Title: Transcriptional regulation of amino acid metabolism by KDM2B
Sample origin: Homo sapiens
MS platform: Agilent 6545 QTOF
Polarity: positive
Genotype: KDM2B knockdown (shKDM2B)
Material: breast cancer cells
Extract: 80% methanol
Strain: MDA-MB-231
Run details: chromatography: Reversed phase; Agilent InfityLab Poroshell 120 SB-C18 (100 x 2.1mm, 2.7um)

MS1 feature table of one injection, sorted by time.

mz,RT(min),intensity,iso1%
472.1752,15.19,3.2e5,31
513.0619,15.19,1.7e5,-
281.2465,15.19,1.6e5,-
853.2247,15.20,2.2e5,-
374.3413,15.22,2.7e5,30
225.1844,15.23,4.0e5,-
114.0550,15.23,2.8e5,-
262.2005,15.23,2.0e5,-
517.3294,15.25,3.0e5,41
272.2582,15.25,1.8e5,-
297.2895,15.26,7.3e5,-
330.2633,15.26,5.6e5,20
295.2258,15.26,3.2e5,-
317.2680,15.26,2.3e5,-
329.3159,15.26,1.8e5,-
358.2940,15.26,1.7e5,-
174.9880,15.26,1.6e5,-
127.0388,15.26,1.6e5,-
211.1686,15.27,3.2e5,-
285.2053,15.27,2.7e5,-
299.2574,15.27,2.4e5,-
302.2313,15.27,2.4e5,-
301.1877,15.28,1.4e6,-
536.4768,15.28,1.1e6,35
352.2948,15.28,8.7e5,21
379.1302,15.28,6.0e5,18
163.1113,15.28,5.7e5,-
366.2740,15.28,5.1e5,18
515.5514,15.28,3.9e5,-
267.1948,15.28,3.0e5,-
363.1578,15.28,1.8e5,-
291.1948,15.30,8.8e5,20
191.0851,15.30,8.0e5,-
221.1165,15.30,7.1e5,17
284.2940,15.30,4.7e5,-
147.0436,15.30,2.7e5,-
294.2417,15.31,2.2e5,-
193.1582,15.33,2.4e5,-
181.1581,15.33,1.6e5,-
273.2052,15.34,6.6e5,-
276.2164,15.34,2.5e5,-
256.2627,15.35,7.0e5,-
282.2054,15.35,1.8e5,-
411.1219,15.37,3.4e5,24
298.0807,15.37,1.6e5,-
271.2260,15.41,1.2e6,17
257.2105,15.41,1.0e6,-
297.2894,15.41,9.5e5,20
259.1894,15.42,6.9e5,16
498.2694,15.42,6.4e5,29
274.2371,15.42,4.6e5,17
302.2685,15.42,2.1e5,-
127.0725,15.42,1.6e5,-
163.0751,15.43,1.0e6,-
360.1792,15.43,9.7e5,22
343.1536,15.43,8.8e5,19
311.3048,15.43,4.5e5,21
458.1791,15.44,8.4e5,31
297.0817,15.44,7.1e5,-
388.2115,15.44,2.7e5,30
288.1946,15.44,2.1e5,-
281.2464,15.44,1.6e5,-
183.1012,15.45,1.5e5,-
450.3207,15.47,3.1e5,31
362.2890,15.48,3.1e5,-
327.2525,15.48,2.1e5,-
467.3467,15.48,1.8e5,37
270.2421,15.48,1.6e5,-
290.2319,15.49,5.2e5,-
301.2369,15.49,4.0e5,-
300.2884,15.49,2.1e5,-
287.2211,15.49,1.9e5,-
447.2824,15.49,1.9e5,51
441.1317,15.49,1.5e5,-
221.1529,15.50,8.9e5,15
346.2578,15.50,2.0e5,-
264.1949,15.50,1.5e5,-
307.2003,15.51,1.3e6,18
288.2526,15.51,1.2e6,13
181.0379,15.51,5.9e5,-
443.1110,15.51,4.5e5,25
452.3200,15.51,3.1e5,-
497.1584,15.51,2.6e5,30
162.9886,15.52,7.2e5,-
469.2958,15.52,1.6e5,-
470.1960,15.52,1.5e5,-
426.3209,15.54,6.8e5,-
229.1986,15.54,6.6e5,-
471.1064,15.55,3.8e5,38
269.2105,15.55,3.4e5,-
173.1321,15.55,1.5e5,-
243.1951,15.57,6.4e5,-
325.3199,15.57,5.2e5,-
209.1530,15.58,3.1e5,-
431.3838,15.61,7.5e5,29
286.2372,15.61,5.9e5,23
301.1403,15.61,3.4e5,-
284.2938,15.61,3.2e5,-
352.2476,15.61,2.1e5,-
469.1270,15.61,1.5e5,-
375.2186,15.62,5.8e5,-
150.0262,15.62,2.5e5,-
362.2534,15.62,1.7e5,-
205.0853,15.63,8.8e5,15
323.2318,15.63,3.0e5,-
343.1917,15.63,2.1e5,-
330.1694,15.64,8.8e5,20
288.2527,15.64,8.5e5,-
386.2315,15.64,3.1e5,29
83.0860,15.64,2.0e5,-
334.2944,15.64,2.0e5,-
316.2840,15.64,1.9e5,-
335.1242,15.65,2.8e5,-
274.2731,15.65,2.6e5,-
215.1822,15.65,2.4e5,-
198.1846,15.65,1.6e5,-
256.2629,15.65,1.5e5,-
329.1829,15.67,1.3e6,-
407.1253,15.67,4.3e5,16
380.2418,15.67,2.0e5,-
394.2687,15.67,1.8e5,-
133.0791,15.69,9.1e5,-
306.1930,15.69,5.4e5,-
264.1949,15.69,2.7e5,-
548.2059,15.69,1.5e5,41
269.2464,15.70,8.1e5,-
315.2518,15.70,5.0e5,-
507.1423,15.70,2.6e5,42
314.3042,15.70,1.5e5,-
286.2728,15.71,4.3e5,-
281.2945,15.71,3.2e5,22
285.2419,15.71,1.7e5,-
443.1112,15.72,3.2e5,-
289.2369,15.72,3.0e5,-
253.2270,15.74,1.3e6,18
303.2054,15.74,1.8e5,-
335.2319,15.74,1.8e5,-
241.2153,15.77,3.5e5,-
469.1268,15.77,3.4e5,32
288.2163,15.77,2.3e5,-
160.9898,15.77,1.5e5,-
276.2522,15.77,1.5e5,-
461.0785,15.79,5.5e5,26
330.2631,15.79,2.9e5,-
174.9880,15.79,1.5e5,-
372.3091,15.79,1.5e5,-
127.9791,15.80,6.5e5,-
261.1843,15.80,2.7e5,-
436.3265,15.80,1.6e5,-
404.3002,15.81,2.1e5,-
453.3676,15.81,1.6e5,43
326.3772,15.83,1.0e6,28
275.1061,15.83,2.8e5,-
233.1895,15.84,2.3e5,-
581.4061,15.85,1.6e6,40
364.2953,15.85,9.5e5,22
323.2321,15.85,8.1e5,-
289.1904,15.85,5.6e5,-
378.2739,15.85,5.3e5,21
322.2478,15.85,3.5e5,-
350.2794,15.85,1.9e5,-
236.2004,15.86,1.5e6,15
391.1302,15.86,7.4e5,20
369.1344,15.86,4.2e5,28
163.1112,15.86,3.2e5,-
259.1661,15.86,3.1e5,-
353.1626,15.86,2.8e5,-
351.1251,15.86,2.6e5,-
360.3610,15.87,1.2e6,30
330.3360,15.87,3.9e5,-
337.1086,15.87,3.4e5,-
288.1946,15.87,2.1e5,-
293.1735,15.88,1.3e6,18
382.3149,15.88,3.6e5,-
362.2532,15.88,2.0e5,-
315.1946,15.91,6.9e5,-
266.2106,15.91,2.0e5,-
334.2214,15.91,1.6e5,-
239.2000,15.92,3.1e5,-
302.2314,15.92,2.3e5,-
417.3203,15.92,1.8e5,-
207.1739,15.92,1.7e5,-
342.2992,15.92,1.5e5,-
243.1950,15.93,4.9e5,-
257.2103,15.93,4.7e5,-
314.2677,15.93,3.3e5,-
350.3411,15.93,3.1e5,25
251.2000,15.93,1.8e5,-
426.3422,15.94,3.7e5,-
273.2052,15.94,3.6e5,-
287.2210,15.94,2.2e5,-
260.2213,15.94,1.9e5,-
276.2162,15.94,1.7e5,-
186.9810,15.97,2.4e5,-
334.2945,15.98,2.7e5,-
181.0379,15.99,5.6e5,-
594.1609,15.99,5.1e5,26
470.3678,15.99,4.1e5,30
346.3303,15.99,3.6e5,-
256.2266,16.00,8.4e5,-
253.2157,16.00,7.4e5,-
225.2204,16.00,7.1e5,-
270.2421,16.00,4.2e5,-
348.2731,16.00,3.3e5,24
357.1718,16.00,2.5e5,-
358.2937,16.00,2.2e5,-
241.2268,16.01,2.9e5,-
299.3050,16.02,1.1e6,-
389.1109,16.02,6.9e5,31
406.1374,16.02,3.8e5,28
219.0470,16.02,3.8e5,-
302.2313,16.02,3.4e5,-
233.1893,16.02,2.3e5,-
439.1523,16.02,1.6e5,-
293.1734,16.04,1.6e6,18
154.9552,16.04,6.0e5,-
315.2516,16.04,4.8e5,-
304.2471,16.04,4.7e5,17
514.3948,16.04,2.9e5,36
301.2370,16.04,1.7e5,-
287.2210,16.05,1.9e5,-
241.2153,16.06,3.4e5,-
136.9892,16.07,6.7e5,-
313.2727,16.07,3.8e5,-
344.3152,16.07,2.2e5,27
269.2107,16.07,2.2e5,-
335.2324,16.08,5.7e5,-
558.4200,16.08,2.2e5,-
131.9749,16.08,1.6e5,-
253.2269,16.09,8.0e5,-
303.2056,16.09,2.6e5,-
114.0550,16.09,2.3e5,-
380.2895,16.09,1.8e5,-
160.0053,16.11,7.2e5,-
330.2631,16.11,2.9e5,-
362.2890,16.11,2.8e5,-
444.3079,16.11,2.6e5,-
156.9524,16.11,2.0e5,-
602.4466,16.11,1.6e5,-
441.1316,16.12,1.6e6,30
295.2252,16.12,3.9e5,-
327.2525,16.12,2.0e5,-
312.3256,16.14,1.5e6,21
237.2204,16.14,4.1e5,20
372.3467,16.15,2.4e5,-
107.0493,16.16,1.0e6,-
325.3202,16.16,8.0e5,-
275.2208,16.16,2.4e5,-
290.2683,16.18,9.5e5,-
336.2273,16.18,9.0e5,19
252.1953,16.18,7.7e5,-
364.2590,16.18,4.1e5,16
273.2415,16.18,4.0e5,-
341.1831,16.18,3.5e5,-
289.2554,16.19,5.0e5,-
390.2839,16.19,2.9e5,-
383.1267,16.19,2.2e5,31
127.0725,16.19,2.1e5,-
373.2582,16.19,2.1e5,-
300.2886,16.19,2.1e5,-
278.1741,16.20,7.4e5,-
257.2102,16.20,3.8e5,-
339.3364,16.20,3.6e5,-
163.1324,16.20,1.9e5,-
302.2686,16.21,2.2e5,-
411.1220,16.22,3.9e5,28
298.2737,16.23,7.0e5,-
306.2629,16.23,4.6e5,-
241.2268,16.23,3.5e5,-
385.1334,16.23,2.2e5,-
284.1888,16.23,1.7e5,-
394.1332,16.23,1.6e5,-
429.1132,16.25,8.4e5,26
348.2531,16.26,2.8e5,34
267.2420,16.27,3.4e5,-
257.2470,16.27,3.2e5,-
268.2629,16.27,2.3e5,-
114.0550,16.27,2.3e5,-
326.3240,16.27,1.8e5,-
239.2362,16.27,1.6e5,-
353.3520,16.28,3.3e5,-
273.2051,16.28,2.0e5,-
519.1432,16.30,3.0e5,40
253.2155,16.32,1.2e6,18
235.2052,16.32,4.1e5,14
293.2076,16.32,2.7e5,-
247.2259,16.32,1.7e5,-
317.2870,16.32,1.5e5,-
287.2207,16.33,8.9e5,-
369.1242,16.33,3.1e5,26
356.3146,16.33,1.5e5,-
199.1687,16.34,1.4e6,-
111.1168,16.34,6.5e5,-
174.9880,16.34,1.5e5,-
162.9886,16.35,9.6e5,-
236.0731,16.35,5.3e5,-
468.3077,16.35,4.8e5,24
239.2000,16.35,1.8e5,-
141.9583,16.36,1.1e6,-
267.2676,16.36,3.0e5,-
362.2890,16.36,1.7e5,-
307.1899,16.39,2.9e5,-
308.2783,16.39,1.9e5,-
310.9139,16.39,1.8e5,-
214.2157,16.40,7.4e5,15
276.2162,16.41,3.0e5,-
309.3255,16.42,2.1e5,-
356.2787,16.42,1.5e5,-
385.3496,16.43,1.8e5,-
255.2309,16.44,1.3e6,-
290.2683,16.44,7.1e5,-
352.3053,16.44,4.2e5,-
192.9790,16.46,4.9e5,-
258.2420,16.47,7.7e5,13
297.2419,16.47,7.5e5,-
314.2678,16.47,4.1e5,-
311.2571,16.47,3.7e5,-
403.2323,16.47,3.1e5,-
400.3048,16.47,1.8e5,-
342.2990,16.47,1.5e5,-
441.4117,16.48,1.9e5,-
358.2937,16.48,1.7e5,-
235.2051,16.49,7.3e5,16
396.3316,16.49,5.8e5,23
330.2632,16.49,4.4e5,-
334.3092,16.49,1.7e5,-
253.2155,16.50,1.3e6,17
239.2000,16.50,3.3e5,-
293.2077,16.50,2.8e5,-
302.2686,16.51,6.5e5,19
384.3467,16.51,4.7e5,-
257.2105,16.51,3.9e5,-
485.1224,16.51,3.5e5,29
310.2006,16.51,2.9e5,-
359.3152,16.51,2.7e5,-
256.2266,16.51,2.3e5,-
316.2841,16.53,1.5e6,22
299.2571,16.53,1.3e6,17
440.3571,16.53,7.0e5,-
313.1426,16.53,3.7e5,-
329.2676,16.53,1.7e5,-
301.2157,16.53,1.5e5,-
263.2362,16.54,5.1e5,23
372.3467,16.54,4.4e5,23
320.2421,16.54,1.9e5,-
321.2385,16.54,1.8e5,-
358.3674,16.55,3.6e5,-
410.3260,16.55,2.1e5,-
484.3835,16.56,5.4e5,29
488.3568,16.56,1.6e5,-
174.9880,16.56,1.5e5,-
468.3074,16.59,4.7e5,25
290.2683,16.59,4.6e5,-
528.4098,16.59,4.4e5,31
339.2060,16.59,2.2e5,-
273.2416,16.59,1.8e5,-
227.2113,16.59,1.5e5,-
269.2465,16.60,3.2e5,-
237.2203,16.60,2.5e5,-
325.3199,16.61,2.7e5,-
121.1011,16.61,1.6e5,-
572.4362,16.62,2.6e5,33
114.0914,16.62,2.0e5,-
505.1438,16.63,4.1e5,38
386.3251,16.64,2.8e5,-
616.4623,16.64,2.4e5,36
211.1686,16.64,2.3e5,-
191.1424,16.64,2.3e5,-
298.2732,16.64,2.1e5,-
163.1477,16.64,1.9e5,-
242.2106,16.66,8.9e5,-
95.0858,16.66,3.8e5,-
198.1846,16.66,3.5e5,-
459.4141,16.66,3.3e5,36
227.2001,16.66,2.7e5,-
329.2098,16.66,2.6e5,-
173.1321,16.66,2.5e5,-
315.1730,16.66,2.3e5,-
193.1582,16.66,2.1e5,-
368.3877,16.66,1.5e5,-
226.1796,16.67,9.4e5,-
390.2838,16.67,8.8e5,-
243.1950,16.67,6.5e5,-
209.1530,16.67,5.5e5,12
494.3240,16.67,3.5e5,31
367.3675,16.67,2.5e5,-
374.3614,16.67,1.8e5,-
531.4064,16.68,4.4e5,-
259.1895,16.68,2.6e5,-
408.3077,16.68,2.0e5,-
181.1581,16.68,1.8e5,-
660.4873,16.68,1.5e5,46
197.0103,16.69,8.7e5,-
327.3364,16.69,3.6e5,-
221.1896,16.69,2.2e5,-
172.9875,16.69,1.8e5,-
564.4289,16.70,4.2e5,40
402.3752,16.70,2.6e5,-
235.1684,16.70,2.2e5,-
362.2890,16.70,2.0e5,-
